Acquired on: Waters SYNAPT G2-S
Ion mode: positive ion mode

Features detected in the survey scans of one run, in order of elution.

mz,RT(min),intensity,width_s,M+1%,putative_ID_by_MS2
144.993,0.56,5.0e3,17,-,
170.093,0.62,6.4e4,20,-,
138.055,0.71,7.8e5,20,-,
114.067,0.71,4.6e5,20,-,
162.113,0.71,3.0e4,20,-,
217.155,0.77,1.1e5,20,-,C10H21N2O3+
144.102,0.77,1.6e4,25,11,
156.077,0.77,6.7e3,17,-,
185.042,0.77,4.2e3,12,-,
124.087,0.77,4.2e3,17,-,
123.056,0.77,3.2e3,12,-,
229.155,0.85,5.6e5,13,-,
153.066,0.85,9.0e4,22,-,
142.087,0.85,2.4e4,13,-,
184.059,0.85,2.2e4,13,-,
136.040,0.85,1.6e4,17,-,
242.158,0.85,1.1e4,13,-,
182.081,0.85,1.0e4,25,-,
150.078,0.85,6.8e3,13,-,
126.055,0.85,6.1e3,13,-,
187.058,0.85,5.9e3,20,-,
154.049,0.85,5.5e3,17,-,
122.025,0.85,5.4e3,25,-,
128.071,0.85,4.7e3,17,-,
140.071,0.85,4.5e3,17,-,
187.108,0.85,4.1e3,17,-,
112.076,0.85,3.4e3,20,-,
160.097,0.85,3.2e3,17,-,
423.146,0.85,3.2e3,13,-,
152.070,0.85,3.1e3,24,-,
170.081,0.85,3.1e3,13,-,
215.016,0.91,1.2e5,17,-,
236.998,0.91,2.2e4,17,-,
393.982,0.91,1.1e4,12,-,
267.059,0.91,9.3e3,17,-,
423.007,0.91,7.4e3,12,-,
124.076,0.91,6.8e3,25,-,
415.964,0.91,4.9e3,12,-,
252.972,0.91,4.7e3,17,-,
132.987,0.91,4.5e3,12,-,
269.074,0.91,3.7e3,20,-,
437.972,0.91,3.0e3,12,-,
166.073,0.99,1.0e5,15,7,C6H8N5O+
151.062,0.99,1.5e4,20,-,
201.956,0.99,1.0e4,20,-,
221.092,0.99,9.2e3,12,-,
110.061,0.99,9.1e3,32,-,
149.046,0.99,7.2e3,20,-,
153.041,0.99,6.0e3,15,-,
130.050,0.99,4.8e3,28,-,
176.002,0.99,4.1e3,24,-,
231.145,0.99,3.2e3,15,-,
203.082,1.04,1.6e4,12,15,
235.119,1.04,1.4e4,20,-,
220.119,1.04,1.1e4,25,12,
136.076,1.04,9.2e3,16,-,
248.149,1.04,7.8e3,20,-,
202.119,1.04,5.8e3,12,-,
165.055,1.04,5.6e3,20,-,
119.050,1.04,5.5e3,16,-,
123.045,1.04,4.9e3,20,-,
180.051,1.04,4.6e3,20,-,
184.108,1.04,4.2e3,28,-,
122.097,1.10,2.3e4,15,-,
344.058,1.10,1.6e4,15,-,
160.108,1.10,1.4e4,12,-,
139.003,1.10,8.6e3,24,-,
152.032,1.10,8.5e3,20,-,
216.032,1.10,7.0e3,15,12,
300.107,1.10,6.9e3,12,-,
284.020,1.10,6.4e3,24,-,
116.107,1.10,6.4e3,12,-,
262.038,1.10,6.4e3,24,-,
204.134,1.10,6.3e3,15,-,
306.002,1.10,5.4e3,25,-,
218.048,1.10,4.6e3,15,-,
194.081,1.10,4.4e3,24,-,
226.069,1.10,4.1e3,16,-,
204.064,1.10,3.7e3,24,-,
226.118,1.18,6.0e3,16,-,
268.970,1.18,5.9e3,16,-,
297.108,1.18,4.8e3,16,-,
242.046,1.18,3.8e3,20,-,
211.071,1.24,7.1e4,16,8,
165.066,1.24,9.7e3,16,-,
171.088,1.24,6.6e3,20,-,
245.160,1.24,6.0e3,16,-,
185.067,1.24,4.7e3,12,-,
164.107,1.24,4.3e3,16,-,
224.053,1.24,4.0e3,13,-,
169.134,1.24,3.7e3,12,-,
156.138,1.24,3.4e3,21,-,
174.124,1.32,6.2e4,16,7,
367.149,1.32,4.3e4,16,18,
340.102,1.32,1.4e4,16,18,
389.131,1.32,7.2e3,16,-,
326.086,1.32,5.6e3,13,-,
247.108,1.32,4.4e3,16,-,
362.084,1.32,4.4e3,16,-,
198.074,1.32,3.0e3,25,-,
